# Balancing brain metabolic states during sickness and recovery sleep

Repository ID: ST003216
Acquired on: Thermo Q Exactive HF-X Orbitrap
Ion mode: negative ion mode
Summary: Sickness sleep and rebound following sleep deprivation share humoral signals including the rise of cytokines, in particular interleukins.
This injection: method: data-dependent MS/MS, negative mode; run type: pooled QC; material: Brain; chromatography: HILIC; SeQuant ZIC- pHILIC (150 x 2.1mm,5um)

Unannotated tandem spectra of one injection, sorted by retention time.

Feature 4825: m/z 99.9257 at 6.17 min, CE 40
# Large, over 20%
99.926
# Medium, 5 to 20%
58.030

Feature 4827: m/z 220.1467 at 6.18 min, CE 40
# Large, over 20%
205.123,220.147
# Medium, 5 to 20%
148.053
# Small, up to 5%
55.036,55.039,60.993,116.928,117.928,202.852

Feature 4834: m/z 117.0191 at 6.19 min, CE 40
# Large, over 20%
99.926

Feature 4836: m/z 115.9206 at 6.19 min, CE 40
# Large, over 20%
99.926,115.921

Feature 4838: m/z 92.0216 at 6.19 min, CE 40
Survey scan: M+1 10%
# Large, over 20%
74.991,75.990
# Medium, 5 to 20%
59.967,65.014,75.994,92.021
# Small, up to 5%
60.966

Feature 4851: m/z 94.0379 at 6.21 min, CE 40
# Large, over 20%
76.970,94.038
# Medium, 5 to 20%
66.035

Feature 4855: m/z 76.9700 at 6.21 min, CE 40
# Large, over 20%
76.970
# Small, up to 5%
59.967,59.985

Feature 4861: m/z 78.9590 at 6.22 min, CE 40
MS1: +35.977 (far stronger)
# Large, over 20%
78.919,78.959

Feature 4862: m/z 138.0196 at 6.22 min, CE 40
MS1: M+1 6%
# Large, over 20%
78.959,109.025,115.921
# Medium, 5 to 20%
58.917,92.023,93.110,94.990,112.938

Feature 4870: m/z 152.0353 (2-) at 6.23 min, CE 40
# Large, over 20%
122.038,152.035
# Medium, 5 to 20%
78.959
# Small, up to 5%
96.970,108.021,109.024,137.020,229.394,229.416,304.266

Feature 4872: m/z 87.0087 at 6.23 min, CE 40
# Large, over 20%
78.959,87.009

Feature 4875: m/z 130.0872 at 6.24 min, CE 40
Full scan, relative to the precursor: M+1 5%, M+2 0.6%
# Large, over 20%
130.087
# Small, up to 5%
78.953,87.152,113.689

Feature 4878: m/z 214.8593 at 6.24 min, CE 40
# Large, over 20%
114.934,116.928,197.857,214.859
# Small, up to 5%
97.931,99.925,113.926

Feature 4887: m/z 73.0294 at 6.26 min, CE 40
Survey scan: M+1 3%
# Large, over 20%
73.029
# Small, up to 5%
72.993

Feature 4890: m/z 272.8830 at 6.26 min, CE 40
# Large, over 20%
116.928,272.883
# Medium, 5 to 20%
99.926
# Small, up to 5%
61.988,80.917,100.934,236.863,254.874

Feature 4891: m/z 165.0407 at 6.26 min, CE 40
# Large, over 20%
79.957,121.029,149.009,165.041
# Medium, 5 to 20%
74.991,75.008,80.965,147.893
# Small, up to 5%
78.959,93.001

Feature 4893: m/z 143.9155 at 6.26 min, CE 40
# Large, over 20%
99.926
# Medium, 5 to 20%
143.915

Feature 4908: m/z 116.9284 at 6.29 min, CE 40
# Large, over 20%
100.926

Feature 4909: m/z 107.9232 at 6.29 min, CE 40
# Large, over 20%
99.926
# Medium, 5 to 20%
100.926

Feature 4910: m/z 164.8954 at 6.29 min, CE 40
# Large, over 20%
121.029,149.009,164.895
# Medium, 5 to 20%
74.991,75.009,147.893
# Small, up to 5%
78.959,91.022,93.001,93.035

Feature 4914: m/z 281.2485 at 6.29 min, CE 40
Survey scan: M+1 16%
# Large, over 20%
78.959,281.248
# Medium, 5 to 20%
164.905,178.884,179.892,196.894
# Small, up to 5%
183.053,199.851,232.930,262.717

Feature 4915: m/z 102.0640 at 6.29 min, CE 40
# Large, over 20%
73.029,102.064

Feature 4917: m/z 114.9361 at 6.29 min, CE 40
# Large, over 20%
97.931,114.934
# Small, up to 5%
71.014,71.050

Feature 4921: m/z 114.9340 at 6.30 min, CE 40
# Large, over 20%
97.931,114.934
# Small, up to 5%
56.080,71.050,97.029

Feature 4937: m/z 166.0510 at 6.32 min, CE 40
# Large, over 20%
79.957,166.054
# Small, up to 5%
68.996,80.965

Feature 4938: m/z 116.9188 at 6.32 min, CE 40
# Large, over 20%
99.926

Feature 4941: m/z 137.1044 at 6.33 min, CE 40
# Large, over 20%
137.104
# Medium, 5 to 20%
108.022
# Small, up to 5%
91.019,93.034,99.926,107.122,111.937

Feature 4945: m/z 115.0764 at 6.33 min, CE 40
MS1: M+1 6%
# Large, over 20%
99.926

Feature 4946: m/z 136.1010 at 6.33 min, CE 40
# Large, over 20%
109.942,136.101
# Medium, 5 to 20%
93.028
# Small, up to 5%
80.965,92.025,93.023,93.034,93.045,99.926,100.926

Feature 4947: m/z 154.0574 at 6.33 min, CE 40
# Large, over 20%
78.959,127.077,140.080,154.058

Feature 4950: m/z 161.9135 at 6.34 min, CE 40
# Large, over 20%
115.921
# Medium, 5 to 20%
144.891
# Small, up to 5%
99.926,145.892

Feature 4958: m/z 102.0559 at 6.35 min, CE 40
# Large, over 20%
73.029,102.056

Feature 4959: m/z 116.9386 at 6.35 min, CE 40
# Large, over 20%
99.926

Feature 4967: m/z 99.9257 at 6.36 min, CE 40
# Large, over 20%
99.926
# Small, up to 5%
58.030,77.957

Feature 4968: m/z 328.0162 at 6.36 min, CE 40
# Large, over 20%
116.928
# Small, up to 5%
99.925,229.763

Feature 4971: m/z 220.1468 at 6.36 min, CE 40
# Large, over 20%
205.123,220.147
# Medium, 5 to 20%
148.053
# Small, up to 5%
80.975,117.928,118.926,134.069,202.852

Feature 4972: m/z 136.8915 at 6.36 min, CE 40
# Large, over 20%
136.892
# Medium, 5 to 20%
93.034,93.046
# Small, up to 5%
105.087,108.023

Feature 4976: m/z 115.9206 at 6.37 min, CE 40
# Large, over 20%
99.926,115.921

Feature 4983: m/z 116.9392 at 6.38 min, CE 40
# Large, over 20%
99.926

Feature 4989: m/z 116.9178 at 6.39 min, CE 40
# Large, over 20%
99.926

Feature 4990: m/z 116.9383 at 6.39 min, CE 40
# Large, over 20%
99.926

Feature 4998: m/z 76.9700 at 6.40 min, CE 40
# Large, over 20%
76.970
# Small, up to 5%
59.967,59.985

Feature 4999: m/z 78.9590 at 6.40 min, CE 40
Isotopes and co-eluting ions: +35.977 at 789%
# Large, over 20%
78.959
# Small, up to 5%
69.012

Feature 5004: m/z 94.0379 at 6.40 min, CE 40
# Large, over 20%
76.970,94.038
# Medium, 5 to 20%
66.035
# Small, up to 5%
75.990

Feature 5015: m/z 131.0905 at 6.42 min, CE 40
# Large, over 20%
87.045,131.090
# Medium, 5 to 20%
76.927,85.066

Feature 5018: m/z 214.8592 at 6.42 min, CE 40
# Large, over 20%
114.934,116.928,197.857,214.859
# Small, up to 5%
97.931,99.926

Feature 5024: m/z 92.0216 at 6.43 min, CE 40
# Large, over 20%
74.991,75.990
# Medium, 5 to 20%
59.967,60.967,75.994,92.020
# Small, up to 5%
88.934

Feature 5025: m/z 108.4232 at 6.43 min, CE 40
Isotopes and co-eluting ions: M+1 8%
# Large, over 20%
90.923,99.926,100.926
# Medium, 5 to 20%
67.030
# Small, up to 5%
82.030,99.126,106.029

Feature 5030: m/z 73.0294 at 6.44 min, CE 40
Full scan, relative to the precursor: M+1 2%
# Large, over 20%
73.029
# Small, up to 5%
55.979

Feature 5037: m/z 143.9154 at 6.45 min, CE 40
# Large, over 20%
99.926
# Medium, 5 to 20%
143.916
# Small, up to 5%
82.071

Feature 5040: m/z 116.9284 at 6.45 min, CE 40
# Large, over 20%
100.926
# Small, up to 5%
62.288

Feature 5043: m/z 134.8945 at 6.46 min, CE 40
# Large, over 20%
134.895
# Small, up to 5%
75.009,92.025,99.926,107.050

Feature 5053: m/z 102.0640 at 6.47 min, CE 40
# Large, over 20%
73.029,102.064
# Medium, 5 to 20%
65.889,66.896

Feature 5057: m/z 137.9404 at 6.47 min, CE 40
# Large, over 20%
108.022
# Medium, 5 to 20%
111.937,137.940
# Small, up to 5%
91.019

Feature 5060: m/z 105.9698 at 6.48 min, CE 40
# Large, over 20%
59.996,78.959
# Small, up to 5%
53.980,65.014,105.970

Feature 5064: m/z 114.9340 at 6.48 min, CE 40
# Large, over 20%
97.931,114.934
# Small, up to 5%
67.078,71.014,71.050

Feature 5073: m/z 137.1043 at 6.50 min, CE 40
# Large, over 20%
99.926,108.022,137.104
# Medium, 5 to 20%
111.937
# Small, up to 5%
93.034

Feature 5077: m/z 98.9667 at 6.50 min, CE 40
# Large, over 20%
57.034,60.993,71.014

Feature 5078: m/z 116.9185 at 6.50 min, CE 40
# Large, over 20%
99.926

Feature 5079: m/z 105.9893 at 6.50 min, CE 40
# Large, over 20%
59.996,78.959
# Medium, 5 to 20%
65.014,105.990
# Small, up to 5%
64.019,88.907
